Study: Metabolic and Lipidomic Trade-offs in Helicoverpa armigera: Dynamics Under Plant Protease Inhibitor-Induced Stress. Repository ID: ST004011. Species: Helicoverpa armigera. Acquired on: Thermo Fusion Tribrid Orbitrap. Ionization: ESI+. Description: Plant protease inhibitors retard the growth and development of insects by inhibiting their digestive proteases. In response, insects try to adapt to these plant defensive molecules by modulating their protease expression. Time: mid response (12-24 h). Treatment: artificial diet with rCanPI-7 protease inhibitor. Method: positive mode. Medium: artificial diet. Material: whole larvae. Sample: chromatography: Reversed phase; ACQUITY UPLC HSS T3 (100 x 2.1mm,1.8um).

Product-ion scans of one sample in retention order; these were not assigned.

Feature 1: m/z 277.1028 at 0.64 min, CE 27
84.080 [0.021]
118.085 [0.008]
120.080 [0.005]
127.038 [0.014]
130.049 [0.007]
214.106 [0.006]
277.103 [1.000]

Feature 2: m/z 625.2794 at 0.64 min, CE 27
625.157 [0.007]
625.279 [1.000]
625.375 [0.005]
625.400 [0.007]

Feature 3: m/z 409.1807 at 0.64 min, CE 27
409.117 [0.007]
409.130 [0.006]
409.181 [1.000]
409.245 [0.008]

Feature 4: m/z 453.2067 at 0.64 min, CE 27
453.132 [0.007]
453.207 [1.000]
453.266 [0.006]
453.281 [0.007]
453.339 [0.010]

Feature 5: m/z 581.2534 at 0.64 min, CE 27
581.145 [0.007]
581.254 [1.000]
581.339 [0.006]
581.362 [0.006]

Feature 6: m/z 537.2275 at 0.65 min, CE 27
183.148 [0.006]
337.221 [0.011]
365.216 [0.005]
422.237 [0.007]
537.228 [1.000]

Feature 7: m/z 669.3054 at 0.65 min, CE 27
669.172 [0.005]
669.305 [1.000]
669.441 [0.006]

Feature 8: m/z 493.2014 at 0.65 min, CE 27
493.117 [0.006]
493.134 [0.005]
493.202 [1.000]
493.287 [0.008]

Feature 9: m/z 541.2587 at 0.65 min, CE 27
541.162 [0.007]
541.259 [1.000]

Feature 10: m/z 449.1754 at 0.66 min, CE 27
222.986 [0.006]
449.175 [1.000]

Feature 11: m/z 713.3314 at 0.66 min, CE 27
222.986 [0.005]
713.331 [1.000]

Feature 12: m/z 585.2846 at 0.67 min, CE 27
585.285 [1.000]
585.394 [0.006]

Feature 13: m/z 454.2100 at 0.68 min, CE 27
89.059 [0.005]
132.101 [0.006]
184.072 [0.005]
454.210 [1.000]

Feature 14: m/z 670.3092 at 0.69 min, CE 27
173.496 [0.016]
173.505 [0.014]
222.986 [0.013]
241.996 [0.007]
670.309 [1.000]

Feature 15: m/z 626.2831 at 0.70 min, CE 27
173.496 [0.010]
173.505 [0.011]
222.987 [0.011]
383.191 [0.007]
626.283 [1.000]

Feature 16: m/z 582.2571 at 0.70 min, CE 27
173.497 [0.016]
184.072 [0.031]
241.996 [0.011]
582.256 [1.000]

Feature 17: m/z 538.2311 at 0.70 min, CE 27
116.070 [0.006]
148.003 [0.006]
155.080 [0.007]
222.986 [0.005]
337.222 [0.008]
338.224 [0.012]
366.218 [0.009]
384.229 [0.008]
395.250 [0.005]
423.240 [0.008]
484.246 [0.006]
538.231 [1.000]

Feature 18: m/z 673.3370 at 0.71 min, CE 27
92.056 [0.005]
109.116 [0.005]
147.918 [0.005]
200.031 [0.005]
200.911 [0.007]
217.930 [0.005]
222.987 [0.009]
241.996 [0.008]
253.815 [0.006]
507.104 [0.005]
513.516 [0.006]
656.416 [0.008]
673.336 [1.000]

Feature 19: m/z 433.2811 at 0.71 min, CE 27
86.059 [0.015]
86.096 [0.014]
87.044 [0.047]
88.047 [0.010]
89.059 [1.000]
90.063 [0.260]
107.069 [0.010]
116.070 [0.038]
118.085 [0.012]
120.080 [0.025]
131.069 [0.023]
133.085 [0.788]
134.088 [0.359]
171.075 [0.021]
173.091 [0.037]
177.111 [0.124]
178.114 [0.092]
200.910 [0.014]
222.140 [0.016]
233.127 [0.018]
261.122 [0.024]
286.138 [0.066]
372.228 [0.016]
416.254 [0.061]

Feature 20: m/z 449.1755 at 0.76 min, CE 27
86.096 [0.008]
116.070 [0.006]
120.080 [0.006]
136.061 [0.019]
200.910 [0.009]
222.028 [0.009]
222.986 [0.007]
263.137 [0.009]
277.213 [0.008]
337.020 [0.008]
360.760 [0.005]
393.084 [0.012]
449.175 [1.000]

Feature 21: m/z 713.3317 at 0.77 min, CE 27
76.036 [0.012]
108.129 [0.011]
117.149 [0.012]
124.991 [0.013]
130.956 [0.011]
171.137 [0.021]
174.991 [0.012]
184.072 [0.016]
191.879 [0.013]
206.183 [0.014]
222.027 [0.019]
231.986 [0.015]
330.699 [0.013]
376.028 [0.014]
407.730 [0.013]
417.194 [0.013]
456.312 [0.013]
713.331 [1.000]

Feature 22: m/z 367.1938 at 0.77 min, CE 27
86.096 [0.026]
87.044 [0.038]
89.059 [0.037]
99.044 [0.017]
104.106 [0.355]
111.044 [0.026]
124.999 [0.011]
133.085 [0.012]
170.125 [0.015]
184.072 [1.000]
198.088 [0.015]

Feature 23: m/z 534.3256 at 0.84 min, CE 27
86.096 [0.025]
89.059 [0.028]
104.106 [0.040]
126.021 [0.033]
130.158 [0.018]
131.085 [0.015]
133.085 [0.017]
146.981 [0.023]
147.080 [0.013]
149.095 [0.013]
171.100 [0.012]
184.072 [1.000]
206.054 [0.129]
208.063 [0.010]
227.142 [0.010]
228.145 [0.015]
320.243 [0.050]
337.250 [0.030]
338.254 [0.187]
462.266 [0.014]
463.268 [0.661]
481.278 [0.063]
498.296 [0.015]
499.288 [0.019]
516.305 [0.028]

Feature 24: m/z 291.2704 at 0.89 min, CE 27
81.070 [0.028]
88.075 [0.067]
89.079 [0.026]
91.054 [0.018]
93.069 [0.016]
95.085 [0.017]
102.091 [0.045]
103.094 [0.022]
105.069 [0.015]
107.085 [0.023]
109.064 [0.026]
109.101 [0.018]
119.085 [0.020]
121.100 [0.017]
131.085 [0.028]
133.100 [0.019]
135.080 [0.027]
145.100 [0.031]
147.079 [0.016]
147.115 [0.021]
157.100 [0.016]
161.095 [0.019]
163.110 [0.015]
228.231 [0.114]
229.234 [0.755]
273.183 [0.029]
273.260 [0.069]
291.270 [1.000]

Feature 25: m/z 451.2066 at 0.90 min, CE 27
75.881 [0.066]
89.059 [0.197]
111.043 [0.082]
133.085 [0.168]
144.986 [0.064]
147.080 [0.447]
148.083 [0.132]
160.003 [0.058]
171.137 [0.267]
172.140 [0.081]
191.105 [0.133]
221.930 [0.066]
237.130 [0.064]
331.129 [0.073]
358.340 [0.070]
375.827 [0.069]
395.165 [0.729]
408.320 [0.065]
412.462 [0.079]
433.313 [0.065]
451.203 [1.000]

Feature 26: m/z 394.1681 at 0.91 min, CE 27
84.080 [0.182]
85.884 [0.084]
97.043 [0.073]
99.080 [0.073]
195.121 [0.084]
197.232 [0.091]
201.090 [0.093]
202.093 [0.091]
205.079 [0.074]
216.014 [0.110]
263.899 [0.073]
272.814 [0.094]
377.260 [0.289]
387.162 [0.076]
394.168 [1.000]

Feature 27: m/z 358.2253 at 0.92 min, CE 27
173.500 [0.010]
184.072 [0.011]
358.225 [1.000]

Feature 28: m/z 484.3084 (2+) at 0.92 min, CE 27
87.044 [0.045]
89.059 [0.149]
99.044 [0.042]
111.043 [0.031]
127.111 [0.018]
130.158 [0.073]
131.070 [0.015]
133.085 [0.177]
155.069 [0.040]
171.137 [1.000]
172.140 [0.025]
173.080 [0.013]
173.501 [0.027]
177.111 [0.051]
199.095 [0.013]
217.106 [0.014]
219.121 [0.014]
239.148 [0.011]
261.132 [0.010]
283.174 [0.012]
287.147 [0.010]
320.243 [0.023]
338.254 [0.082]
413.285 [0.357]
431.296 [0.150]
449.306 [0.032]
467.316 [0.022]
763.429 [0.020]

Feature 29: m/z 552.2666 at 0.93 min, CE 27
86.096 [0.030]
104.106 [0.175]
162.955 [0.031]
166.085 [0.016]
184.072 [1.000]
206.054 [0.011]
222.028 [0.193]
516.303 [0.010]
534.316 [0.037]

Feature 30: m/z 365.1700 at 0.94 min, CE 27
78.112 [0.204]
121.101 [0.288]
137.095 [0.216]
145.100 [0.243]
197.949 [0.186]
217.192 [0.205]
278.987 [0.222]
348.280 [0.439]
355.684 [0.245]
365.172 [1.000]
